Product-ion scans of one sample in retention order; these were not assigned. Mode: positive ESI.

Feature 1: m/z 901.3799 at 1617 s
88.092 ... 12;
142.083 ... 100;
184.021 ... 45;
231.176 ... 11;
268.068 ... 9;
280.748 ... 16;
282.054 ... 9;
297.188 ... 14;
324.986 ... 32;
383.057 ... 9;
528.284 ... 14;
547.116 ... 9;
575.787 ... 10;
599.347 ... 9;
623.424 ... 11;
633.406 ... 14;
641.750 ... 9;
685.484 ... 9;
686.417 ... 14;
786.650 ... 9;
847.366 ... 9;
899.126 ... 9

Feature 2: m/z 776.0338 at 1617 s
86.118 ... 6;
146.947 ... 3;
184.059 ... 100;
185.090 ... 19;
356.942 ... 4;
384.724 ... 6;
387.390 ... 12;
390.260 ... 4;
426.722 ... 7;
441.658 ... 3;
468.859 ... 8;
511.017 ... 11;
514.766 ... 4;
542.776 ... 4;
579.112 ... 3;
591.870 ... 3;
592.568 ... 3;
606.088 ... 3;
715.997 ... 7

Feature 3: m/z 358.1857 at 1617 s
54.997 ... 9;
81.089 ... 3;
95.104 ... 3;
99.057 ... 100;
100.007 ... 44;
177.024 ... 4;
226.130 ... 5;
269.096 ... 6;
270.117 ... 12;
341.196 ... 6

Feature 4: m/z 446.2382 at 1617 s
57.063 ... 29;
73.016 ... 16;
74.004 ... 6;
91.037 ... 12;
99.092 ... 100;
149.039 ... 31;
150.090 ... 24;
167.027 ... 13;
203.117 ... 21;
204.088 ... 17;
205.030 ... 7;
225.065 ... 9;
239.149 ... 26;
240.024 ... 29;
240.996 ... 7;
278.093 ... 8;
333.244 ... 7;
334.137 ... 20;
342.052 ... 11;
358.985 ... 27;
359.980 ... 70;
390.183 ... 16

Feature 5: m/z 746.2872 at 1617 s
86.001 ... 5;
146.903 ... 4;
184.057 ... 100;
185.077 ... 24;
286.269 ... 41;
287.309 ... 68;
606.640 ... 6;
623.519 ... 14

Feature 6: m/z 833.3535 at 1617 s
74.037 ... 8;
147.019 ... 19;
184.077 ... 39;
185.103 ... 7;
628.658 ... 10;
649.578 ... 16;
650.582 ... 100;
773.602 ... 4;
774.592 ... 33

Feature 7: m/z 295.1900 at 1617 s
57.028 ... 11;
73.014 ... 21;
91.069 ... 23;
221.137 ... 4;
225.049 ... 100;
226.979 ... 17;
277.163 ... 3

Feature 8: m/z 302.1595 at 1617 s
54.984 ... 12;
56.974 ... 8;
71.022 ... 4;
81.007 ... 6;
95.083 ... 4;
98.972 ... 100;
102.115 ... 10;
111.120 ... 4;
112.988 ... 4;
140.941 ... 4;
163.048 ... 5;
165.088 ... 3;
202.097 ... 7;
213.113 ... 9;
239.183 ... 3;
242.299 ... 4;
249.167 ... 3

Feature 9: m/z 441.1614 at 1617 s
56.970 ... 11;
69.009 ... 5;
71.017 ... 4;
97.036 ... 4;
99.020 ... 65;
101.026 ... 4;
109.024 ... 9;
111.112 ... 4;
152.983 ... 4;
158.981 ... 14;
181.087 ... 8;
265.247 ... 4;
326.927 ... 5;
327.242 ... 5;
328.126 ... 53;
328.668 ... 4;
329.110 ... 74;
352.166 ... 21;
356.799 ... 4;
381.210 ... 7;
384.115 ... 38;
385.164 ... 100

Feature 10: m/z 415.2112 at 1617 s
71.006 ... 4;
73.046 ... 5;
85.050 ... 4;
91.081 ... 5;
101.138 ... 3;
110.895 ... 4;
119.047 ... 100;
120.097 ... 53;
134.912 ... 3;
150.980 ... 6;
177.124 ... 3;
202.131 ... 7;
215.943 ... 5;
346.113 ... 7

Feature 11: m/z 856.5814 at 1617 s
86.075 ... 17;
146.959 ... 12;
184.159 ... 49;
185.088 ... 4;
314.318 ... 19;
502.306 ... 3;
506.278 ... 3;
651.584 ... 11;
673.622 ... 100;
797.644 ... 26

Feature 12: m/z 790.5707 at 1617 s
86.073 ... 8;
146.951 ... 4;
184.084 ... 100;
185.015 ... 23;
186.055 ... 25;
187.098 ... 10;
314.295 ... 5;
577.474 ... 3;
608.572 ... 8;
650.444 ... 8;
650.755 ... 4;
732.600 ... 19

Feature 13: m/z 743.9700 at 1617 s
86.019 ... 4;
124.951 ... 4;
184.035 ... 100;
185.031 ... 9;
412.656 ... 6;
427.688 ... 3;
454.959 ... 5;
469.824 ... 4;
496.909 ... 10;
511.867 ... 9;
538.856 ... 14;
603.655 ... 8;
620.934 ... 14

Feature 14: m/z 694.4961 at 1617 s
184.115 ... 34;
230.107 ... 3;
439.207 ... 7;
495.290 ... 71;
550.900 ... 3;
551.358 ... 100;
570.562 ... 50;
570.968 ... 5;
607.444 ... 91;
634.653 ... 4;
641.493 ... 4;
663.469 ... 48

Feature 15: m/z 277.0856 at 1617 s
56.943 ... 70;
80.967 ... 12;
119.016 ... 12;
123.052 ... 12;
133.124 ... 23;
137.117 ... 12;
156.952 ... 33;
159.102 ... 21;
161.008 ... 17;
163.040 ... 11;
165.031 ... 22;
171.134 ... 14;
175.109 ... 12;
179.144 ... 23;
182.908 ... 34;
183.209 ... 17;
184.000 ... 30;
221.075 ... 54;
231.122 ... 18;
235.154 ... 100;
248.984 ... 11;
259.056 ... 24

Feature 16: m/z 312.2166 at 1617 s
56.966 ... 73;
72.951 ... 28;
83.060 ... 8;
85.067 ... 10;
91.050 ... 18;
97.107 ... 10;
121.098 ... 9;
123.120 ... 18;
133.087 ... 11;
135.078 ... 11;
151.084 ... 14;
165.207 ... 12;
193.029 ... 10;
221.106 ... 39;
222.058 ... 77;
225.006 ... 38;
225.976 ... 43;
239.065 ... 45;
240.070 ... 100;
249.173 ... 34;
267.188 ... 15;
277.250 ... 15

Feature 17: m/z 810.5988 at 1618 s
184.019 ... 100;
184.977 ... 43;
185.962 ... 3

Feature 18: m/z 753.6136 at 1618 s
184.196 ... 100;
185.014 ... 20;
314.389 ... 35;
395.013 ... 7

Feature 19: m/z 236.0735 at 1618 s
55.910 ... 10;
56.966 ... 34;
58.063 ... 5;
58.983 ... 4;
77.083 ... 13;
95.015 ... 45;
102.084 ... 7;
104.082 ... 15;
104.995 ... 10;
133.020 ... 6;
135.038 ... 4;
141.074 ... 60;
171.088 ... 3;
176.183 ... 5;
179.039 ... 10;
180.100 ... 28;
190.136 ... 3;
218.269 ... 3;
219.014 ... 100

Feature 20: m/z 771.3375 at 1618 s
86.053 ... 4;
146.894 ... 4;
184.023 ... 100;
185.106 ... 16;
315.327 ... 3;
316.215 ... 3;
649.596 ... 18

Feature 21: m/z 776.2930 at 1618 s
86.102 ... 5;
146.972 ... 5;
184.064 ... 100;
185.002 ... 21;
186.041 ... 8;
387.350 ... 20;
390.277 ... 6;
593.619 ... 6

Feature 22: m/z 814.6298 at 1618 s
146.950 ... 5;
184.080 ... 100;
185.048 ... 22;
186.105 ... 12;
633.535 ... 10;
757.575 ... 15

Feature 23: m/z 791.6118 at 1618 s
86.088 ... 9;
146.919 ... 4;
163.976 ... 6;
184.041 ... 100;
185.062 ... 24;
186.106 ... 26;
187.007 ... 10;
608.601 ... 9;
628.542 ... 4;
650.513 ... 27;
732.541 ... 17;
748.492 ... 6

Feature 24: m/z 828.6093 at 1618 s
86.046 ... 14;
146.939 ... 9;
184.010 ... 100;
184.949 ... 8;
504.395 ... 3;
623.517 ... 5;
645.592 ... 66;
769.484 ... 21

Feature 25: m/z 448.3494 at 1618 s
57.019 ... 25;
70.956 ... 35;
72.009 ... 10;
73.022 ... 20;
74.100 ... 10;
90.965 ... 22;
98.987 ... 11;
132.970 ... 14;
142.022 ... 15;
148.974 ... 100;
149.964 ... 47;
162.928 ... 12;
167.023 ... 17;
171.017 ... 27;
199.191 ... 23;
222.941 ... 9;
343.977 ... 23;
359.972 ... 9;
361.294 ... 12;
361.681 ... 26;
362.004 ... 36;
413.092 ... 12

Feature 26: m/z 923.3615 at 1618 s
147.043 ... 21;
163.984 ... 100;
184.107 ... 29;
283.796 ... 17;
308.197 ... 16;
319.311 ... 26;
324.994 ... 33;
354.902 ... 24;
415.265 ... 16;
519.751 ... 28;
545.810 ... 19;
627.354 ... 15;
642.465 ... 23;
782.468 ... 31;
787.448 ... 20;
798.020 ... 15;
807.596 ... 16;
839.028 ... 31;
849.398 ... 26;
879.241 ... 16;
881.075 ... 16;
895.225 ... 24

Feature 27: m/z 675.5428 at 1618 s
86.080 ... 5;
184.093 ... 100;
185.100 ... 12;
283.255 ... 3;
384.748 ... 4;
510.993 ... 4

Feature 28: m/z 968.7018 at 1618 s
149.130 ... 14;
160.930 ... 13;
184.152 ... 72;
262.234 ... 27;
264.212 ... 100;
282.959 ... 13;
288.180 ... 13;
306.230 ... 14;
341.161 ... 13;
369.353 ... 14;
485.159 ... 32;
493.516 ... 13;
506.375 ... 45;
552.612 ... 21;
576.413 ... 14;
608.571 ... 19;
610.800 ... 14;
626.509 ... 13;
684.480 ... 28;
723.514 ... 19;
773.663 ... 15;
863.534 ... 18

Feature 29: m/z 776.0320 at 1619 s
314.366 ... 12;
761.333 ... 100

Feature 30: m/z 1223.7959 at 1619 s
178.883 ... 13;
236.154 ... 100;
250.087 ... 30;
282.283 ... 17;
504.219 ... 9;
506.211 ... 9;
560.584 ... 27;
574.760 ... 15;
586.896 ... 13;
590.688 ... 52;
595.330 ... 12;
597.298 ... 11;
601.481 ... 13;
603.787 ... 15;
648.313 ... 9;
710.896 ... 8;
749.621 ... 15;
776.512 ... 8;
782.202 ... 9;
809.749 ... 8;
927.277 ... 10;
964.571 ... 11

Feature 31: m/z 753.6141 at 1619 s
86.099 ... 4;
184.072 ... 100;
185.013 ... 29;
186.015 ... 11;
314.366 ... 10;
315.328 ... 18;
395.016 ... 4;
570.589 ... 8

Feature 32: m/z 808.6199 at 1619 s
147.041 ... 27;
184.058 ... 100;
603.626 ... 21;
625.621 ... 60;
749.555 ... 28

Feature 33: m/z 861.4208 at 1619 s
85.014 ... 8;
86.052 ... 25;
87.033 ... 20;
88.040 ... 7;
102.088 ... 60;
146.876 ... 6;
184.054 ... 100;
184.991 ... 10;
228.222 ... 5;
267.990 ... 7;
283.870 ... 4;
284.821 ... 8;
306.930 ... 5;
478.235 ... 15;
502.238 ... 7;
548.430 ... 4;
575.469 ... 6;
593.698 ... 7;
673.324 ... 4;
678.536 ... 17;
802.198 ... 7;
802.582 ... 8

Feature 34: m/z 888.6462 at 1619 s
86.103 ... 11;
183.991 ... 100;
241.928 ... 10;
285.940 ... 12;
502.431 ... 12;
502.841 ... 4;
504.297 ... 3;
506.387 ... 15;
506.701 ... 3;
558.179 ... 4;
628.610 ... 5;
888.637 ... 5

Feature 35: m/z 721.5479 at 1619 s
71.050 ... 3;
83.068 ... 3;
109.099 ... 3;
146.912 ... 18;
184.096 ... 48;
184.979 ... 8;
575.419 ... 4;
575.772 ... 7;
578.577 ... 27;
579.551 ... 21;
580.100 ... 8;
580.533 ... 100;
581.166 ... 5;
597.485 ... 36

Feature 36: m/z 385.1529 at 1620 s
56.982 ... 13;
73.055 ... 16;
91.091 ... 20;
99.006 ... 9;
148.941 ... 26;
167.004 ... 16;
168.987 ... 13;
221.084 ... 20;
222.128 ... 13;
223.002 ... 35;
225.029 ... 67;
226.060 ... 23;
227.071 ... 100;
227.970 ... 9;
228.883 ... 14;
239.114 ... 23;
241.066 ... 33;
297.103 ... 26;
299.049 ... 24;
300.943 ... 28;
331.164 ... 20;
358.939 ... 10

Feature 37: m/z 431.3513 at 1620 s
56.986 ... 24;
72.991 ... 9;
85.101 ... 21;
91.015 ... 12;
95.026 ... 13;
97.075 ... 9;
109.114 ... 9;
123.107 ... 10;
133.032 ... 23;
135.128 ... 11;
151.006 ... 22;
165.103 ... 36;
166.083 ... 10;
167.052 ... 100;
177.110 ... 20;
178.997 ... 10;
189.005 ... 9;
207.146 ... 20;
358.869 ... 15;
361.093 ... 43;
375.292 ... 36;
413.314 ... 15

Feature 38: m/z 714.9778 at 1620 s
184.022 ... 26;
355.651 ... 71;
356.174 ... 21;
383.700 ... 64;
425.976 ... 44;
427.062 ... 21;
440.726 ... 25;
441.054 ... 25;
442.017 ... 28;
467.970 ... 46;
482.806 ... 71;
494.984 ... 22;
509.812 ... 100;
510.775 ... 24;
513.863 ... 31;
542.071 ... 36;
548.972 ... 33;
573.712 ... 27;
577.955 ... 73;
590.873 ... 29;
605.068 ... 67;
671.905 ... 21

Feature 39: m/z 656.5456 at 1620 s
66.955 ... 10;
71.012 ... 7;
81.002 ... 8;
85.090 ... 5;
95.101 ... 20;
97.109 ... 7;
109.145 ... 11;
119.142 ... 5;
211.136 ... 10;
264.230 ... 9;
282.132 ... 20;
300.211 ... 8;
383.325 ... 12;
397.331 ... 61;
411.369 ... 48;
425.368 ... 26;
467.232 ... 6;
509.500 ... 100;
510.046 ... 5;
523.509 ... 8;
620.554 ... 12;
638.703 ... 38

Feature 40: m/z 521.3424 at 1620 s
83.045 ... 3;
86.048 ... 3;
95.086 ... 5;
105.143 ... 9;
109.006 ... 3;
135.034 ... 3;
184.057 ... 100;
184.995 ... 26;
264.263 ... 18;
265.249 ... 22;
411.395 ... 3;
465.395 ... 11;
503.275 ... 17;
503.799 ... 5

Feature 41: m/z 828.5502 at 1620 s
86.040 ... 12;
146.994 ... 11;
184.049 ... 100;
185.147 ... 4;
186.024 ... 3;
623.569 ... 8;
645.535 ... 57;
769.533 ... 17;
770.054 ... 4

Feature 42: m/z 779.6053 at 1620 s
86.115 ... 5;
146.964 ... 4;
184.125 ... 13;
185.162 ... 4;
314.277 ... 4;
315.326 ... 19;
316.295 ... 19;
596.558 ... 36;
720.563 ... 22;
761.374 ... 3;
761.939 ... 3;
762.394 ... 100

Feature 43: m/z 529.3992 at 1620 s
86.026 ... 5;
102.103 ... 4;
104.110 ... 71;
184.097 ... 100;
346.315 ... 4;
511.494 ... 22

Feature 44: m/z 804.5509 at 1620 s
86.095 ... 11;
142.075 ... 15;
146.938 ... 15;
184.083 ... 27;
313.299 ... 4;
439.226 ... 14;
495.349 ... 85;
551.360 ... 100;
599.549 ... 7;
607.472 ... 87;
621.564 ... 76;
663.488 ... 39;
745.564 ... 22

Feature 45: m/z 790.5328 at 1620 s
86.100 ... 7;
120.953 ... 7;
164.035 ... 16;
184.081 ... 100;
184.981 ... 37;
186.026 ... 40;
187.015 ... 8;
341.373 ... 4;
463.263 ... 3;
627.623 ... 10;
649.575 ... 67;
650.170 ... 4;
731.494 ... 6;
747.533 ... 18

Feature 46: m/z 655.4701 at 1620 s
66.974 ... 49;
68.946 ... 35;
81.014 ... 86;
81.996 ... 33;
83.062 ... 37;
85.071 ... 45;
91.063 ... 55;
93.052 ... 43;
95.077 ... 100;
96.090 ... 37;
105.090 ... 34;
109.060 ... 81;
117.100 ... 40;
119.154 ... 41;
121.094 ... 36;
123.088 ... 33;
131.039 ... 59;
133.112 ... 39;
158.969 ... 34;
369.157 ... 36;
582.236 ... 54;
638.418 ... 34

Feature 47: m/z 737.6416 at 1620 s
74.034 ... 8;
86.091 ... 4;
147.001 ... 7;
184.079 ... 100;
185.072 ... 15;
186.004 ... 11;
495.304 ... 8;
496.109 ... 8;
496.485 ... 8;
551.268 ... 12;
552.309 ... 24;
607.405 ... 8;
608.456 ... 23;
613.531 ... 11;
664.506 ... 14

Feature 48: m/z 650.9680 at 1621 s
354.661 ... 9;
382.922 ... 9;
397.331 ... 7;
397.803 ... 9;
398.397 ... 11;
399.049 ... 8;
424.794 ... 24;
439.310 ... 6;
439.731 ... 13;
442.775 ... 9;
466.656 ... 19;
467.031 ... 23;
481.757 ... 16;
499.934 ... 7;
508.868 ... 23;
512.678 ... 7;
523.891 ... 38;
550.941 ... 100;
552.946 ... 9;
583.098 ... 16;
632.576 ... 8;
633.187 ... 8

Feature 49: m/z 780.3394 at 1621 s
86.121 ... 13;
147.000 ... 21;
184.090 ... 100;
575.543 ... 14;
597.529 ... 47;
721.560 ... 25;
763.380 ... 4

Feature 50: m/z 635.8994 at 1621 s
66.992 ... 8;
81.097 ... 11;
83.074 ... 6;
95.027 ... 10;
97.105 ... 6;
107.094 ... 7;
109.042 ... 9;
123.065 ... 5;
263.226 ... 6;
264.150 ... 8;
337.281 ... 46;
338.261 ... 100;
339.248 ... 58;
400.846 ... 8;
429.026 ... 8;
442.695 ... 7;
470.773 ... 7;
485.685 ... 7;
555.106 ... 6;
581.294 ... 8;
601.566 ... 39;
619.488 ... 5

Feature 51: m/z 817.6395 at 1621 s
87.065 ... 4;
124.963 ... 4;
146.997 ... 5;
184.050 ... 100;
185.003 ... 37;
185.992 ... 19;
634.489 ... 15;
654.550 ... 3;
676.551 ... 9;
758.524 ... 25;
758.929 ... 6

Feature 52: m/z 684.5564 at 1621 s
81.034 ... 48;
95.065 ... 55;
167.034 ... 23;
184.142 ... 37;
185.234 ... 23;
225.129 ... 26;
239.130 ... 56;
266.207 ... 23;
355.071 ... 65;
358.869 ... 67;
359.177 ... 66;
363.318 ... 97;
411.272 ... 57;
425.128 ... 100;
429.143 ... 51;
439.393 ... 30;
453.310 ... 28;
467.171 ... 41;
509.435 ... 84;
569.536 ... 30;
611.437 ... 50;
667.423 ... 30

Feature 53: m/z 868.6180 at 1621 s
83.071 ... 3;
95.052 ... 4;
97.065 ... 8;
104.073 ... 4;
146.921 ... 24;
184.103 ... 39;
267.952 ... 4;
284.187 ... 6;
341.224 ... 5;
345.188 ... 7;
454.399 ... 4;
506.286 ... 10;
518.294 ... 4;
627.463 ... 8;
663.670 ... 15;
685.594 ... 81;
808.540 ... 4;
809.187 ... 5;
809.658 ... 100

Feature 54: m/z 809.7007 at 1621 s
183.912 ... 100;
627.617 ... 5

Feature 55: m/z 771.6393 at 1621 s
184.015 ... 100;
185.040 ... 14;
314.348 ... 8;
341.331 ... 5;
342.326 ... 10;
343.387 ... 8;
628.670 ... 7;
629.560 ... 6;
630.639 ... 33

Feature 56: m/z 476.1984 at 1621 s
73.035 ... 24;
142.083 ... 100;
149.086 ... 32;
167.032 ... 33;
202.005 ... 33;
221.026 ... 32;
222.001 ... 29;
223.154 ... 40;
223.998 ... 31;
225.003 ... 27;
225.939 ... 26;
226.970 ... 48;
227.864 ... 33;
239.051 ... 26;
239.991 ... 46;
240.898 ... 37;
297.077 ... 24;
298.191 ... 30;
300.975 ... 28;
302.090 ... 30;
372.114 ... 56;
423.223 ... 55

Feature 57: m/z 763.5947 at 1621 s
86.077 ... 5;
184.043 ... 100;
185.057 ... 40;
186.049 ... 29;
187.074 ... 4;
286.275 ... 4;
763.584 ... 9

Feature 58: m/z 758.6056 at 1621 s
183.957 ... 100

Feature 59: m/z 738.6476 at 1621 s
85.121 ... 4;
164.068 ... 8;
184.066 ... 100;
185.001 ... 27;
185.991 ... 8;
313.242 ... 5;
361.356 ... 4;
577.604 ... 8;
599.597 ... 38;
681.508 ... 4;
697.527 ... 7

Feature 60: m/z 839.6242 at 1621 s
86.046 ... 11;
96.993 ... 4;
184.091 ... 100;
185.164 ... 21;
185.948 ... 4;
341.307 ... 12;
627.560 ... 62;
658.566 ... 4;
782.450 ... 6

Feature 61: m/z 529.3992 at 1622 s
85.980 ... 9;
104.109 ... 78;
105.061 ... 22;
184.085 ... 100;
185.132 ... 32;
236.263 ... 25;
264.147 ... 20;
347.307 ... 4;
369.296 ... 14;
453.260 ... 3;
471.167 ... 4;
474.383 ... 4;
512.442 ... 28;
512.971 ... 3

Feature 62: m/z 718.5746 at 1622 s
95.001 ... 3;
184.122 ... 49;
185.019 ... 8;
577.579 ... 9;
578.602 ... 15;
579.602 ... 100

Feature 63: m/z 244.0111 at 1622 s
54.957 ... 100;
66.960 ... 23;
68.957 ... 32;
70.945 ... 24;
73.060 ... 24;
84.028 ... 40;
94.980 ... 37;
96.944 ... 24;
111.063 ... 34;
119.028 ... 35;
120.978 ... 31;
133.025 ... 24;
144.880 ... 65;
147.143 ... 29;
160.940 ... 34;
162.947 ... 96;
171.145 ... 24;
185.072 ... 24;
189.061 ... 27;
217.079 ... 29;
218.832 ... 29;
227.208 ... 23

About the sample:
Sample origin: Homo sapiens
Mass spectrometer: Orbitrap Eclipse
Preparation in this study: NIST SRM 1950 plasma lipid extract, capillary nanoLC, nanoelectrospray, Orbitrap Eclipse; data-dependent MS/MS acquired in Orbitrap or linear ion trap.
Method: MS/MS in quadrupole linear ion trap
Material: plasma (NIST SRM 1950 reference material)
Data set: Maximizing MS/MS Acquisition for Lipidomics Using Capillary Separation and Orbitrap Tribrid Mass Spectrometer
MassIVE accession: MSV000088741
